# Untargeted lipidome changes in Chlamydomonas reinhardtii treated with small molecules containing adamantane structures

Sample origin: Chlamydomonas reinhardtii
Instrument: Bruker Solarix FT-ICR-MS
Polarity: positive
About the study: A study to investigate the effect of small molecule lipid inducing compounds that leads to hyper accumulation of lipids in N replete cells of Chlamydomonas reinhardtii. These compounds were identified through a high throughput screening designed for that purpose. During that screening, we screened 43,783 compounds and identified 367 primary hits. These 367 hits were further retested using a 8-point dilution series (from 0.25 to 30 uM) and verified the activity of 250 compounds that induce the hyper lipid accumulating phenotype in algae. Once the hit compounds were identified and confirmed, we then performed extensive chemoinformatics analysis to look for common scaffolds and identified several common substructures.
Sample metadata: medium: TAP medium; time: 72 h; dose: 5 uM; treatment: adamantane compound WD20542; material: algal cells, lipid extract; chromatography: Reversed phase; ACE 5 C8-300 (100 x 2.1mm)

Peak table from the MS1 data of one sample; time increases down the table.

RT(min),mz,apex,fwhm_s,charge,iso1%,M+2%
28.08,736.853,2.2e6,10,3,77,-
28.09,245.879,6.0e6,40,-,-,-
28.09,736.771,3.4e6,7,-,-,-
28.09,736.081,2.9e6,23,-,-,-
28.09,369.265,2.5e6,35,-,-,-
28.09,736.181,2.3e6,21,-,-,-
28.09,381.768,2.2e6,37,-,-,-
28.09,1494.125,1.9e6,12,-,-,-
28.10,254.189,2.7e6,35,-,-,-
28.10,1472.471,2.5e6,17,1,63,-
28.10,184.412,1.7e6,31,-,-,-
28.11,1471.507,2.1e6,19,-,-,-
28.11,1494.113,1.8e6,24,-,-,-
28.12,1398.993,4.0e6,52,-,-,-
28.12,153.976,2.2e6,22,-,-,-
28.12,1497.921,2.0e6,27,-,-,-
28.13,184.406,3.9e6,33,-,-,-
28.13,153.984,2.8e6,3,-,-,-
28.13,246.199,2.8e6,36,-,-,-
28.15,1004.750,4.9e6,12,1,76,-
28.15,822.611,2.1e6,74,1,35,-
28.15,1401.000,1.9e6,53,-,-,-
28.16,184.397,6.3e6,29,-,-,-
28.16,1004.849,5.7e6,11,1,79,-
28.16,245.853,5.4e6,31,-,-,-
28.16,821.655,4.7e6,59,-,-,-
28.16,737.797,3.3e6,8,-,-,-
28.16,902.758,2.8e6,17,1,70,-
28.16,1595.293,2.2e6,11,1,108,-
28.16,737.085,2.1e6,19,-,-,-
28.17,978.741,3.9e6,11,-,-,-
28.17,979.839,3.2e6,10,-,-,-
28.17,1004.653,2.1e6,13,1,80,-
28.17,1501.158,2.0e6,10,-,-,-
28.18,876.555,4.9e6,15,1,63,22
28.18,438.391,2.1e6,14,-,-,-
28.19,368.233,6.1e6,20,-,-,-
28.19,184.400,5.8e6,38,-,-,-
28.19,794.461,4.8e6,42,1,56,-
28.19,245.521,4.6e6,13,-,-,-
